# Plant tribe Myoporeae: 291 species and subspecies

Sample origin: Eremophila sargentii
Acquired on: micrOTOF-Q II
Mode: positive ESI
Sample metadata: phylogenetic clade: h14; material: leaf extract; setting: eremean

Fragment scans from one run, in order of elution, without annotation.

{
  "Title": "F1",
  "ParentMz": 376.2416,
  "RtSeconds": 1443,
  "data": [[302.1844,100],[209.1237,52],[292.2007,46],[293.1877,42],[358.2490,27],[294.1932,21]]
}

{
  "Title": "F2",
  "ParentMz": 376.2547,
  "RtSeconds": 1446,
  "data": [[376.2572,100],[302.1869,21],[293.1969,8],[303.2179,6],[292.1978,5],[275.1852,5]]
}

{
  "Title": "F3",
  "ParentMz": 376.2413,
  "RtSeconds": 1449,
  "data": [[302.1908,100],[292.1994,52],[293.1913,45],[358.2528,44],[275.1959,37],[303.1931,35],[229.1667,28]]
}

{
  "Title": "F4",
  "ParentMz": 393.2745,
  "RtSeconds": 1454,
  "data": [[376.2579,100],[377.2619,25],[378.2622,4],[292.2056,2],[293.1882,2]]
}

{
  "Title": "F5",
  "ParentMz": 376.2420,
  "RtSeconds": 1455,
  "data": [[302.1864,100],[209.1291,59],[292.2067,48],[275.1711,43],[374.2316,43],[293.1942,40],[344.2361,31]]
}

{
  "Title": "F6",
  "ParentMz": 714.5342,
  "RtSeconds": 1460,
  "data": [[534.4857,100],[516.4799,66],[696.5439,59],[262.2544,37],[535.4880,31],[517.4716,30],[697.5497,23],[504.4678,18],[263.2581,17],[518.4813,11]]
}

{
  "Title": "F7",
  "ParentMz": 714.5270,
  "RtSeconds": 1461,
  "data": [[534.4842,100],[516.4806,53],[696.5293,48],[262.2527,40],[697.5417,40],[535.4829,28],[517.4824,13],[698.5345,12],[504.4774,12],[518.4855,10]]
}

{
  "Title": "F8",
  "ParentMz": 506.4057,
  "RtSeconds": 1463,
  "data": [[432.3806,100],[432.4421,44],[149.1285,36],[229.2863,26]]
}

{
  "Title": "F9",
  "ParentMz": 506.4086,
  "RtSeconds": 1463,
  "data": [[432.3825,100],[433.3644,35]]
}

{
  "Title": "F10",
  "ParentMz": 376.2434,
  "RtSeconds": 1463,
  "data": [[292.1989,100],[293.1962,96],[302.1835,91],[275.1848,69]]
}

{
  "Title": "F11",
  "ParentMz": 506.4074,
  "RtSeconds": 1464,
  "data": [[432.3787,100],[433.3916,47],[101.0653,24],[119.0813,23]]
}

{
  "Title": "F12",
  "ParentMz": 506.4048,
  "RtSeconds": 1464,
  "data": [[432.3870,100],[433.3828,43],[436.5363,18],[501.8983,18]]
}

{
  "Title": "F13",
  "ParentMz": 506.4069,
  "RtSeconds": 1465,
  "data": [[432.3856,100],[433.3942,22]]
}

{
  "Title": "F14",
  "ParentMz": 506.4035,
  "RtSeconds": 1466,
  "data": [[432.3846,100],[433.4001,26],[348.2126,12],[81.0621,11]]
}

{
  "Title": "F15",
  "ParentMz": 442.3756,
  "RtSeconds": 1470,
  "data": [[133.1004,100],[151.1124,92],[187.1321,58],[109.1008,52],[239.2340,36],[169.1236,31],[85.1016,24],[95.0855,20],[123.1180,19],[152.1119,15]]
}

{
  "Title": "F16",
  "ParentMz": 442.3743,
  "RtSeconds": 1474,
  "data": [[151.1105,100],[133.1013,61],[187.1330,44],[109.1046,33],[239.2378,33],[169.1213,32],[95.0853,20],[85.1002,16],[81.0689,15],[85.0658,15]]
}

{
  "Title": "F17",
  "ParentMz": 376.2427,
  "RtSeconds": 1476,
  "data": [[302.1830,100],[372.8587,63],[293.1820,60],[209.1274,54],[292.2149,38],[206.1446,33],[167.1375,28]]
}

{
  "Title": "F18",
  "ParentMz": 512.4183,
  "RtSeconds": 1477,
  "data": [[187.1326,100],[169.1214,31],[309.2783,27],[151.1117,22],[133.1026,16],[170.1246,11],[310.2820,11],[188.1391,10],[71.0484,10],[267.3136,8]]
}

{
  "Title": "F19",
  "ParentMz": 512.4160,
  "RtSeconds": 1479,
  "data": [[187.1318,100],[151.1114,28],[309.2760,27],[169.1218,19],[133.1026,9],[85.0633,8],[188.1331,7],[107.0836,6],[305.9201,5],[81.0667,5]]
}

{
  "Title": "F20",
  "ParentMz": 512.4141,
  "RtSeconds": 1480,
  "data": [[187.1341,100],[169.1212,45],[309.2774,36],[151.1109,32],[133.0992,23],[293.2847,19],[188.1377,13],[123.1142,12],[109.1031,9],[310.2872,8]]
}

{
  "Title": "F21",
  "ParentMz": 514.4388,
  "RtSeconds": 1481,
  "data": [[187.1359,100],[169.1237,57],[151.1123,43],[133.1018,32],[293.2818,28],[109.0981,23],[188.1405,16],[294.2843,15],[275.2653,14],[85.0640,11]]
}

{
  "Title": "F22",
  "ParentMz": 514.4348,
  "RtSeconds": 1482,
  "data": [[187.1328,100],[151.1113,73],[169.1221,49],[133.1012,47],[293.2799,43],[109.0991,21],[188.1367,13],[107.0907,11],[275.2787,9],[134.1035,8]]
}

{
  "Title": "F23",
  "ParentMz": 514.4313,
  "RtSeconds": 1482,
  "data": [[187.1344,100],[151.1106,64],[169.1212,60],[133.1011,42],[293.2859,34],[109.1016,18],[85.0638,14],[188.1366,12],[170.1268,10],[107.0872,9]]
}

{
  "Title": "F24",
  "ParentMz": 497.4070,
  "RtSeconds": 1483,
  "data": [[151.1110,100],[187.1317,94],[133.1019,89],[169.1223,79],[293.2829,32],[85.0640,23],[107.0837,22],[275.2773,21],[109.0994,21],[81.0704,17]]
}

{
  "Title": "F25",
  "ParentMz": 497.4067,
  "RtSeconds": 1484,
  "data": [[151.1129,100],[187.1315,97],[169.1210,95],[133.1003,91],[293.2831,56],[109.1023,39],[85.0639,34],[275.2729,20],[81.0692,18],[188.1306,13]]
}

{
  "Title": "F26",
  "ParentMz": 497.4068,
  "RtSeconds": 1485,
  "data": [[187.1325,100],[169.1215,63],[151.1100,60],[133.0990,58],[293.2840,35],[109.0992,25],[85.0644,19],[275.2731,18],[121.1006,14],[294.2927,14]]
}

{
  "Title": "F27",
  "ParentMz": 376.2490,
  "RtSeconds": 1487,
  "data": [[292.1978,100],[209.1252,61],[302.2018,60],[320.2038,32],[293.1882,31],[374.2578,25]]
}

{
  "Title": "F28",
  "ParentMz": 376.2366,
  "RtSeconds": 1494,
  "data": [[292.1997,100],[302.1826,81],[209.1389,45]]
}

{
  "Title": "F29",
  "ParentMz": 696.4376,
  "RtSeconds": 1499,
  "data": [[131.0491,100],[353.1368,25],[661.4105,16],[513.3550,9],[662.4050,8],[279.0996,7],[663.3938,7],[189.1566,6],[514.3550,6],[123.1169,6]]
}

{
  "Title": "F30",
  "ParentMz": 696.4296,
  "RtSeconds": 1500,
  "data": [[131.0480,100],[353.1406,33],[661.4033,16],[205.0877,12],[513.3613,10],[279.0953,10],[354.1421,9],[132.0547,8],[103.0538,7],[662.4030,7]]
}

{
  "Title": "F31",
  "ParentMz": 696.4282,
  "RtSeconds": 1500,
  "data": [[131.0491,100],[353.1349,32],[661.4105,23],[662.4154,11],[513.3533,9],[132.0518,8],[354.1384,7],[661.5115,6],[440.3685,5],[353.3428,5]]
}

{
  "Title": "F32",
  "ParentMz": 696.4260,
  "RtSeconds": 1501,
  "data": [[131.0480,100],[353.1466,39],[661.3931,20],[662.4149,14],[279.1040,13],[513.3547,10],[663.4252,6],[354.1527,6],[316.1871,5],[132.0528,5]]
}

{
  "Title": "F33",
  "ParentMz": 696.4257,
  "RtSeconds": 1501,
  "data": [[131.0477,100],[353.1367,49],[661.4027,20],[132.0506,14],[513.3716,10],[513.4342,10],[514.3469,10],[279.1103,10],[205.0896,8],[514.4196,8]]
}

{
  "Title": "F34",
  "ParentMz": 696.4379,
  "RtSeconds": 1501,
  "data": [[131.0488,100],[353.1382,53],[661.4033,26],[513.3468,22],[662.4226,14],[132.0498,10],[205.0907,9],[279.1088,8],[383.3281,7],[280.1035,7]]
}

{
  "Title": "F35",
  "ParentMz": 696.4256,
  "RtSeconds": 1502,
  "data": [[131.0499,100],[353.1395,61],[661.4040,47],[513.3568,23],[354.1449,17],[514.3610,16],[279.1002,14],[662.4103,13],[103.0531,12],[280.1086,8]]
}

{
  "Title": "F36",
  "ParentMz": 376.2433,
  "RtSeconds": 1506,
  "data": [[302.1903,100],[293.1920,44],[209.1289,40],[292.2015,39],[182.1023,37],[359.2399,35],[156.1346,34]]
}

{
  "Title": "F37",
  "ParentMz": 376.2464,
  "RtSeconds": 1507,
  "data": [[302.1871,100],[293.1920,50],[209.1223,50],[292.2004,45],[294.1938,35],[209.1714,33],[83.0918,27]]
}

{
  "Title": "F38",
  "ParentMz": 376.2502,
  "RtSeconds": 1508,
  "data": [[376.2550,100],[292.1884,13],[293.1771,12],[302.2031,9],[209.1341,7],[207.1965,6],[294.2019,5]]
}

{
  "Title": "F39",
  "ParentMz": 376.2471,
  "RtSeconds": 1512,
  "data": [[293.1776,100],[302.1809,83],[292.1947,70],[302.2946,37],[303.1827,35],[218.1284,34]]
}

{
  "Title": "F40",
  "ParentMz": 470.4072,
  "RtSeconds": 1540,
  "data": [[151.1105,100],[133.1001,83],[187.1308,48],[169.1219,42],[267.2688,28],[71.0851,27],[109.1041,24],[453.3844,14],[107.0856,14],[111.1170,13]]
}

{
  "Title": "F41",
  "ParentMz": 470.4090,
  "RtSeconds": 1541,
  "data": [[151.1127,100],[133.1011,82],[187.1312,60],[169.1215,44],[267.2686,35],[109.1012,18],[95.0830,17],[71.0844,17],[123.1198,16],[152.1169,11]]
}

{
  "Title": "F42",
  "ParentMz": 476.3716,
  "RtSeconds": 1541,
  "data": [[101.0731,100]]
}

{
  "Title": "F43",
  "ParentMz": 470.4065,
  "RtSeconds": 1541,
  "data": [[151.1111,100],[133.1008,52],[187.1343,38],[267.2715,26],[169.1230,25],[109.1018,22],[95.0856,18],[91.0533,15],[85.1011,14],[107.0841,12]]
}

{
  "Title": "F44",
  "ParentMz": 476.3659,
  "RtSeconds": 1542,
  "data": [[101.0715,100],[77.0071,35]]
}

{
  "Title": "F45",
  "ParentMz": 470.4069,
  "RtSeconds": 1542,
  "data": [[151.1131,100],[133.1011,84],[169.1203,50],[109.1015,46],[267.2702,39],[187.1337,39],[123.1163,24],[97.0988,22],[107.0845,19],[95.0851,18]]
}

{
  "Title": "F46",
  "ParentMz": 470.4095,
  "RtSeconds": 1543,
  "data": [[151.1127,100],[133.1017,66],[187.1329,53],[169.1218,45],[267.2651,44],[109.1018,34],[97.0980,20],[85.0630,19],[85.0996,19],[123.1129,17]]
}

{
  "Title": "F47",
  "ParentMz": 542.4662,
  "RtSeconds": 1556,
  "data": [[187.1318,100],[151.1117,73],[169.1260,32],[133.0995,32],[321.3147,22],[507.4377,12],[152.1134,12],[188.1328,11],[109.0995,8],[134.1071,7]]
}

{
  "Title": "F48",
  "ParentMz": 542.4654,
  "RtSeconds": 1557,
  "data": [[187.1327,100],[151.1124,69],[169.1235,43],[133.1005,38],[321.3167,29],[507.4409,14],[170.1261,14],[322.3118,10],[152.1145,10],[188.1379,9]]
}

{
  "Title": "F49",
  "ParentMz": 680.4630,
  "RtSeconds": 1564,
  "data": [[663.4547,100],[664.4539,58],[607.3926,37],[608.3964,17],[665.4608,14],[663.6330,11],[663.7432,6],[551.3229,6],[359.2258,5]]
}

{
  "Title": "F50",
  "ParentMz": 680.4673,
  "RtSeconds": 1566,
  "data": [[663.4505,100],[664.4577,64],[607.3915,40],[608.4016,25],[551.3295,13],[665.4670,9],[495.3191,7],[552.3366,6],[495.2789,6],[439.2000,4]]
}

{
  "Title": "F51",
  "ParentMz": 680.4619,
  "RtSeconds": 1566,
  "data": [[663.4503,100],[664.4521,44],[607.3904,41],[551.3281,14],[665.4494,12],[608.3961,11],[552.3244,4],[609.3951,3],[496.2734,3],[247.1395,3]]
}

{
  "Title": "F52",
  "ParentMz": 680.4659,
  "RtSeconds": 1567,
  "data": [[663.4513,100],[664.4502,42],[607.3904,33],[608.3965,10],[551.3239,9],[663.6229,8],[665.4589,8],[608.4991,6],[552.3231,4],[609.3964,4]]
}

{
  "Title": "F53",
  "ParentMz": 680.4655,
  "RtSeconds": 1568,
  "data": [[663.4489,100],[664.4563,48],[607.3906,37],[608.3990,19],[665.4622,13],[551.3247,6],[552.3263,5],[663.7268,4],[608.1840,4],[607.6266,4]]
}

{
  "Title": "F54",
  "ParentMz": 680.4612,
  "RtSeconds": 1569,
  "data": [[663.4514,100],[664.4604,42],[607.3916,32],[608.3951,23],[665.4664,11],[551.3428,10],[495.2928,5],[552.3271,4]]
}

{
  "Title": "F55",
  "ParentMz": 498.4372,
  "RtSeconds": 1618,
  "data": [[151.1109,100],[133.1021,72],[187.1328,58],[169.1238,43],[295.2967,38],[109.1014,34],[152.1153,21],[137.1319,19],[95.0860,16],[83.0836,16]]
}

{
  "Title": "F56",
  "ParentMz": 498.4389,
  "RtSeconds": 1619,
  "data": [[151.1111,100],[133.1020,72],[187.1340,53],[169.1207,36],[109.0995,35],[107.0825,22],[152.1136,21],[81.0710,20],[295.3018,19],[85.0648,15]]
}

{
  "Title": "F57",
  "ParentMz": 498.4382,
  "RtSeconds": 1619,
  "data": [[151.1122,100],[169.1226,67],[133.1008,65],[109.0999,46],[187.1322,45],[295.3008,37],[97.0996,21],[152.1140,21],[71.0853,18],[123.1163,15]]
}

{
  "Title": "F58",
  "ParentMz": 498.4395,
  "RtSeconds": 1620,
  "data": [[151.1115,100],[133.1000,51],[187.1323,48],[169.1220,34],[109.1010,26],[295.2988,18],[97.1005,12],[123.1166,11],[81.0685,9],[95.0862,9]]
}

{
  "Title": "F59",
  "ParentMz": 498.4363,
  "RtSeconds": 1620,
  "data": [[133.1009,100],[151.1131,98],[169.1209,72],[187.1318,71],[295.2973,39],[109.1013,35],[123.1181,24],[71.0855,19],[152.1168,19],[85.0989,15]]
}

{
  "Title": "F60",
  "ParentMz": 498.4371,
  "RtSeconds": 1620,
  "data": [[151.1113,100],[133.1008,55],[187.1313,45],[169.1237,30],[109.1007,24],[295.3013,18],[107.0827,12],[123.1199,10],[71.0831,10],[152.1148,8]]
}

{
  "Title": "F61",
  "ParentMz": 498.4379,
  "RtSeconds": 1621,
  "data": [[151.1109,100],[133.1009,55],[187.1322,54],[169.1201,41],[109.1014,26],[295.2974,24],[152.1120,16],[91.0539,16],[123.1165,12],[67.0531,12]]
}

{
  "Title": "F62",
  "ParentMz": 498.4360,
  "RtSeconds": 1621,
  "data": [[151.1126,100],[187.1332,65],[133.1008,56],[109.1029,32],[169.1199,28],[95.0867,17],[107.0865,16],[295.3017,14],[152.1108,14],[123.1183,14]]
}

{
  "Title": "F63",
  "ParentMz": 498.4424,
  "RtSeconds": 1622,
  "data": [[151.1112,100],[187.1320,54],[133.1031,41],[169.1205,40],[295.2999,26],[109.1005,17],[85.0661,12],[95.0849,12],[296.2976,11],[123.1169,11]]
}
